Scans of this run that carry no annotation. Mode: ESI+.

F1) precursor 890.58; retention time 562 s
Peak m/z, INTENSITY [%]
504.2481, 36
505.2518, 29
516.2482, 36
517.2520, 30
531.2402, 35
532.2434, 100
533.2466, 92
560.2382, 54
561.2416, 54
593.2676, 32

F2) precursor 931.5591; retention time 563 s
Peak m/z, INTENSITY [%]
501.2295, 23
503.2477, 43
519.2419, 18
531.2410, 24
547.2349, 100
548.2404, 27
557.2205, 14
575.2299, 39
607.2570, 42
635.2498, 23

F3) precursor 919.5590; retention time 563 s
Peak m/z, INTENSITY [%]
267.1490, 43
503.2498, 43
535.2355, 44
547.2365, 54
551.2700, 57
552.2723, 100
553.2657, 42
563.2285, 55
613.2669, 54
641.2616, 67

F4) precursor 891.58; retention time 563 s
Peak m/z, INTENSITY [%]
505.2521, 33
517.2515, 35
532.2435, 67
533.2465, 100
534.2496, 62
551.2568, 30
560.2382, 31
561.2414, 55
562.2440, 39
593.2671, 32

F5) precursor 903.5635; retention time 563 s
Peak m/z, INTENSITY [%]
493.2679, 15
503.2453, 73
504.2503, 19
521.2559, 42
537.2507, 75
538.2578, 100
539.2625, 17
547.2345, 27
565.2454, 81
566.2484, 25

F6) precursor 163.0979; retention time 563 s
Peak m/z, INTENSITY [%]
54.0346, 91
80.0375, 6
81.0453, 67
95.0609, 12
97.0763, 4
121.0639, 9
122.0717, 100
136.0871, 62
140.0819, 4
163.0980, 84

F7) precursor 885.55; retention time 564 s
Peak m/z, INTENSITY [%]
475.2104, 11
491.2045, 10
501.2293, 20
503.2451, 80
534.2267, 11
547.2350, 100
548.2416, 15
549.2502, 17
579.2611, 30
607.2559, 35

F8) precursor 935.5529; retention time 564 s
Peak m/z, INTENSITY [%]
491.2018, 40
492.2151, 27
493.2230, 24
503.2532, 30
519.2419, 56
537.2173, 24
551.2303, 27
563.2307, 25
565.2457, 100
623.2503, 33

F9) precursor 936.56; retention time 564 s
Peak m/z, INTENSITY [%]
491.2028, 38
492.2137, 43
493.2250, 35
503.2519, 28
519.2419, 56
551.2310, 26
564.2354, 30
565.2456, 100
566.2507, 53
623.2541, 33

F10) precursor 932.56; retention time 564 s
Peak m/z, INTENSITY [%]
501.2299, 28
503.2492, 33
504.2502, 21
531.2410, 25
547.2348, 100
548.2388, 63
575.2290, 38
576.2313, 26
607.2555, 35
608.2598, 23

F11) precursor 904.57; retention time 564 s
Peak m/z, INTENSITY [%]
503.2450, 67
504.2486, 35
521.2557, 36
522.2596, 18
537.2509, 61
538.2573, 100
539.2615, 41
547.2348, 23
565.2452, 62
566.2487, 42

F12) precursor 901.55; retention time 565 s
Peak m/z, INTENSITY [%]
491.2014, 39
492.2145, 23
501.2323, 26
503.2521, 62
517.2253, 24
519.2410, 59
529.2237, 31
563.2300, 28
564.2366, 26
565.2455, 100

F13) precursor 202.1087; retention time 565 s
Peak m/z, INTENSITY [%]
68.0500, 2
79.0295, 4
93.0453, 6
120.0559, 15
121.0642, 4
134.0713, 3
161.0823, 100
162.0862, 5
179.0927, 6
202.1094, 11

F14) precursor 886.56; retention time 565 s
Peak m/z, INTENSITY [%]
485.2342, 22
503.2449, 38
515.2449, 33
521.2604, 12
531.2399, 100
547.2341, 14
549.2502, 24
559.2345, 53
591.2607, 33
609.2711, 13

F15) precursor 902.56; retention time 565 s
Peak m/z, INTENSITY [%]
491.2031, 28
492.2112, 21
501.2325, 18
503.2468, 77
519.2399, 39
521.2590, 30
537.2519, 59
538.2584, 64
547.2344, 28
565.2452, 100

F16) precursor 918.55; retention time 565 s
Peak m/z, INTENSITY [%]
267.1486, 20
503.2484, 21
535.2362, 20
547.2354, 35
551.2673, 100
552.2729, 74
563.2307, 20
607.2559, 30
639.2448, 17
641.2612, 20

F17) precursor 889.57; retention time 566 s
Peak m/z, INTENSITY [%]
486.2403, 22
504.2483, 33
516.2482, 33
531.2397, 55
532.2430, 100
533.2460, 30
550.2537, 27
559.2344, 28
560.2378, 53
592.2640, 32

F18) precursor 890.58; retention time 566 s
Peak m/z, INTENSITY [%]
504.2481, 36
505.2520, 29
516.2476, 37
517.2513, 31
531.2398, 35
532.2430, 100
533.2462, 96
560.2377, 51
561.2406, 54
593.2668, 32

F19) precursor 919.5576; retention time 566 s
Peak m/z, INTENSITY [%]
267.1494, 37
268.1568, 34
503.2502, 50
547.2352, 100
552.2726, 53
563.2290, 54
579.2628, 42
607.2567, 65
613.2671, 54
641.2606, 57

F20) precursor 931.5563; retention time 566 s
Peak m/z, INTENSITY [%]
501.2292, 26
503.2459, 41
519.2410, 15
529.2258, 16
531.2411, 25
547.2346, 100
548.2393, 28
575.2294, 43
607.2567, 39
635.2509, 27

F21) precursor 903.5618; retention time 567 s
Peak m/z, INTENSITY [%]
491.2047, 21
503.2473, 80
519.2412, 29
521.2576, 38
537.2527, 71
538.2589, 90
547.2363, 31
565.2464, 100
566.2504, 30
607.2582, 21

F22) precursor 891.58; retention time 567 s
Peak m/z, INTENSITY [%]
505.2531, 33
517.2518, 30
532.2441, 69
533.2470, 100
534.2499, 68
551.2566, 30
560.2386, 32
561.2421, 52
562.2446, 38
593.2685, 30

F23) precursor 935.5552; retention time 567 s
Peak m/z, INTENSITY [%]
491.2046, 43
492.2155, 28
493.2230, 30
501.2321, 28
503.2512, 33
519.2416, 62
551.2296, 31
563.2295, 29
565.2458, 100
623.2499, 37

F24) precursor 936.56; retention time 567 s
Peak m/z, INTENSITY [%]
491.2043, 53
492.2108, 37
493.2219, 38
503.2542, 30
519.2407, 61
520.2455, 33
564.2359, 37
565.2461, 100
566.2482, 55
623.2496, 40

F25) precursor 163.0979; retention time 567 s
Peak m/z, INTENSITY [%]
54.0346, 94
80.0375, 7
81.0453, 65
95.0608, 9
97.0763, 6
121.0639, 7
122.0716, 100
136.0870, 57
140.0821, 6
163.0979, 82

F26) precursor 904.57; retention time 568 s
Peak m/z, INTENSITY [%]
503.2440, 67
504.2481, 38
521.2540, 35
537.2498, 65
538.2558, 100
539.2596, 39
547.2331, 27
548.2380, 21
565.2432, 67
566.2470, 55

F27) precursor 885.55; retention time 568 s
Peak m/z, INTENSITY [%]
475.2081, 12
491.2034, 10
501.2277, 19
503.2435, 75
534.2246, 12
547.2332, 100
548.2398, 15
549.2491, 17
579.2594, 30
607.2543, 35

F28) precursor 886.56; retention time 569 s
Peak m/z, INTENSITY [%]
485.2348, 22
503.2454, 36
515.2455, 31
521.2609, 12
531.2404, 100
547.2344, 10
549.2509, 25
559.2350, 53
591.2614, 34
609.2717, 13

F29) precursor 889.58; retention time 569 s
Peak m/z, INTENSITY [%]
486.2398, 22
504.2484, 31
516.2479, 35
531.2401, 58
532.2431, 100
533.2465, 32
550.2536, 27
559.2346, 29
560.2379, 54
592.2640, 32

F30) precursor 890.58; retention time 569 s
Peak m/z, INTENSITY [%]
504.2481, 34
516.2479, 33
517.2511, 29
531.2399, 35
532.2430, 100
533.2462, 90
560.2378, 52
561.2410, 53
592.2632, 28
593.2671, 32

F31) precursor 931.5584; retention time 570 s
Peak m/z, INTENSITY [%]
501.2294, 22
503.2480, 24
531.2410, 28
547.2346, 100
548.2386, 23
557.2173, 18
565.2472, 17
575.2292, 45
607.2563, 40
635.2503, 30

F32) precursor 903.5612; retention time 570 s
Peak m/z, INTENSITY [%]
503.2464, 80
504.2534, 19
519.2410, 28
521.2571, 42
537.2520, 75
538.2583, 100
547.2350, 38
565.2458, 97
566.2496, 29
607.2559, 24

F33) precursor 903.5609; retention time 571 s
Peak m/z, INTENSITY [%]
503.2449, 58
504.2494, 35
521.2558, 35
537.2507, 65
538.2567, 100
539.2607, 38
547.2337, 27
565.2447, 67
566.2482, 41
607.2531, 18

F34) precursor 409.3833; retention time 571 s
Peak m/z, INTENSITY [%]
69.0705, 17
81.0704, 75
95.0860, 100
107.0858, 27
109.1015, 50
121.1013, 26
123.1170, 33
135.1169, 27
137.1325, 88
149.1327, 24

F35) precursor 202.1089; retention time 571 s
Peak m/z, INTENSITY [%]
79.0296, 5
93.0452, 5
119.0609, 3
120.0559, 16
121.0637, 4
134.0714, 4
161.0822, 100
162.0866, 6
179.0928, 6
202.1091, 11

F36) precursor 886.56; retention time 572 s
Peak m/z, INTENSITY [%]
485.2336, 21
503.2442, 37
515.2442, 33
521.2590, 12
531.2391, 100
547.2333, 11
549.2495, 26
559.2337, 53
591.2599, 35
609.2701, 14

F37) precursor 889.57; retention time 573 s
Peak m/z, INTENSITY [%]
486.2391, 22
504.2472, 30
516.2468, 34
531.2389, 53
532.2418, 100
533.2453, 31
550.2526, 26
559.2333, 26
560.2365, 54
592.2626, 31

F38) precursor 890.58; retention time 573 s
Peak m/z, INTENSITY [%]
504.2469, 35
516.2469, 40
517.2499, 31
532.2419, 100
533.2450, 93
550.2518, 31
560.2364, 49
561.2397, 56
592.2628, 30
593.2656, 34

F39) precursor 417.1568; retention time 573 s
Peak m/z, INTENSITY [%]
98.0966, 22
150.0675, 2
151.0751, 23
152.0782, 1
165.0909, 3
169.0858, 4
182.1535, 11
236.0101, 2
336.1649, 2
417.1565, 100

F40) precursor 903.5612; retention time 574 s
Peak m/z, INTENSITY [%]
165.0907, 32
493.2588, 15
503.2443, 47
504.2469, 14
521.2549, 29
537.2492, 100
538.2565, 89
547.2333, 24
565.2432, 55
566.2484, 15

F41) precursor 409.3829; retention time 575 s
Peak m/z, INTENSITY [%]
69.0704, 12
81.0703, 67
95.0857, 100
107.0856, 18
109.1013, 40
121.1011, 18
123.1168, 25
135.1166, 23
137.1322, 84
149.1323, 18

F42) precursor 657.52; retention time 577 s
Peak m/z, INTENSITY [%]
69.0702, 6
80.0238, 6
81.0701, 7
89.0599, 10
95.0859, 8
101.0713, 6
165.0904, 5
319.2245, 11
493.3622, 9
657.5197, 100

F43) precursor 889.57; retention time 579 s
Peak m/z, INTENSITY [%]
486.2383, 24
504.2455, 29
516.2465, 33
531.2383, 59
532.2416, 100
533.2463, 29
550.2527, 26
559.2341, 24
560.2362, 47
592.2618, 30

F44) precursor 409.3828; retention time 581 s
Peak m/z, INTENSITY [%]
69.0705, 17
81.0704, 65
95.0859, 100
107.0858, 20
109.1014, 44
121.1012, 26
123.1169, 29
135.1168, 25
137.1324, 92
149.1324, 20

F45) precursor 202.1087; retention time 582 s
Peak m/z, INTENSITY [%]
79.0296, 5
93.0453, 4
119.0608, 3
120.0557, 14
121.0636, 4
134.0712, 3
161.0821, 100
162.0867, 5
179.0928, 6
202.1090, 11

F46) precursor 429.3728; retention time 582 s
Peak m/z, INTENSITY [%]
57.0706, 18
71.0861, 13
85.1017, 8
149.0960, 10
163.1116, 16
164.0831, 7
165.0909, 100
177.0910, 15
191.1064, 13
205.1221, 14

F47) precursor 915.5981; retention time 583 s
Peak m/z, INTENSITY [%]
545.2559, 8
546.2628, 15
573.2489, 13
577.2811, 100
578.2850, 22
605.2761, 43
606.2797, 8
636.2957, 10
637.3021, 59
638.3062, 15

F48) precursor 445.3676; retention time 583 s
Peak m/z, INTENSITY [%]
57.0705, 56
69.0704, 85
71.0861, 48
81.0703, 52
83.0860, 69
95.0858, 54
97.1015, 49
111.1169, 27
139.0752, 100
165.0904, 29

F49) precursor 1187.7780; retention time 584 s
Peak m/z, INTENSITY [%]
515.2441, 14
531.2396, 75
532.2433, 12
548.2415, 10
549.2499, 22
559.2341, 46
591.2606, 100
592.2637, 15
608.2632, 17
609.2710, 41

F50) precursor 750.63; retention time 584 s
Peak m/z, INTENSITY [%]
69.0540, 1
94.8809, 1
95.0859, 1
109.1015, 1
229.7519, 1
330.1248, 1
389.8374, 1
495.3440, 1
628.7800, 1
750.6296, 100

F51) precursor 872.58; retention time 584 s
Peak m/z, INTENSITY [%]
459.2168, 12
460.2233, 11
461.2300, 5
533.2546, 87
534.2578, 53
535.2622, 7
592.2680, 25
593.2747, 100
594.2787, 57
595.2822, 8

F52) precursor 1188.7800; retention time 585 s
Peak m/z, INTENSITY [%]
515.2443, 18
531.2394, 78
532.2426, 33
549.2491, 26
559.2343, 50
560.2368, 24
591.2602, 100
592.2636, 49
609.2700, 42
610.2726, 20

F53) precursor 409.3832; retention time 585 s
Peak m/z, INTENSITY [%]
69.0704, 20
81.0704, 64
95.0859, 100
107.0858, 25
109.1014, 48
121.1013, 28
123.1169, 29
135.1169, 31
137.1324, 82
149.1325, 30

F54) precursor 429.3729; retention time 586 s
Peak m/z, INTENSITY [%]
57.0706, 19
71.0861, 13
85.1016, 8
95.0859, 7
149.0961, 11
163.1116, 17
165.0910, 100
177.0910, 13
191.1065, 12
205.1224, 14

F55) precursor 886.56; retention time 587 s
Peak m/z, INTENSITY [%]
475.2109, 29
503.2442, 91
515.2441, 33
521.2585, 40
531.2390, 100
548.2404, 30
549.2495, 91
559.2337, 61
591.2598, 65
609.2701, 82

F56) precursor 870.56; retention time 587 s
Peak m/z, INTENSITY [%]
459.2172, 15
460.2241, 7
461.2321, 3
492.2516, 4
519.2384, 8
531.2388, 5
532.2456, 4
533.2546, 100
592.2677, 34
593.2755, 96

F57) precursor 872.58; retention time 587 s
Peak m/z, INTENSITY [%]
459.2172, 10
460.2241, 10
461.2291, 6
533.2549, 95
534.2579, 53
535.2625, 7
592.2682, 26
593.2751, 100
594.2791, 57
595.2836, 7

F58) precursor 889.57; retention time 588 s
Peak m/z, INTENSITY [%]
503.2439, 55
504.2482, 86
531.2393, 53
532.2427, 100
549.2481, 67
550.2536, 100
551.2581, 51
560.2376, 63
592.2638, 58
610.2739, 84

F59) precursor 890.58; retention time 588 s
Peak m/z, INTENSITY [%]
504.2475, 88
505.2517, 65
532.2430, 84
533.2457, 88
550.2527, 93
551.2568, 100
561.2405, 55
593.2668, 57
610.2734, 70
611.2769, 81

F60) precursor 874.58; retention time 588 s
Peak m/z, INTENSITY [%]
460.2222, 13
461.2266, 13
533.2548, 30
534.2583, 84
535.2616, 86
536.2643, 19
593.2738, 40
594.2783, 100
595.2823, 93
596.2847, 24

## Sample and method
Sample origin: Euphorbiaceae
MS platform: Q-Exactive Plus
Preparation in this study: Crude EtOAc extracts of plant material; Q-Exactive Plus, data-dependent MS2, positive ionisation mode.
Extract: ethyl acetate
Method: Q-Exactive Plus, ddMS2, positive mode
Setting: New Caledonia
Material: plant crude extract
Project: New Caledonian Euphorbiaceae part1
Keywords: euphorbiaceae, new-caledonia
MassIVE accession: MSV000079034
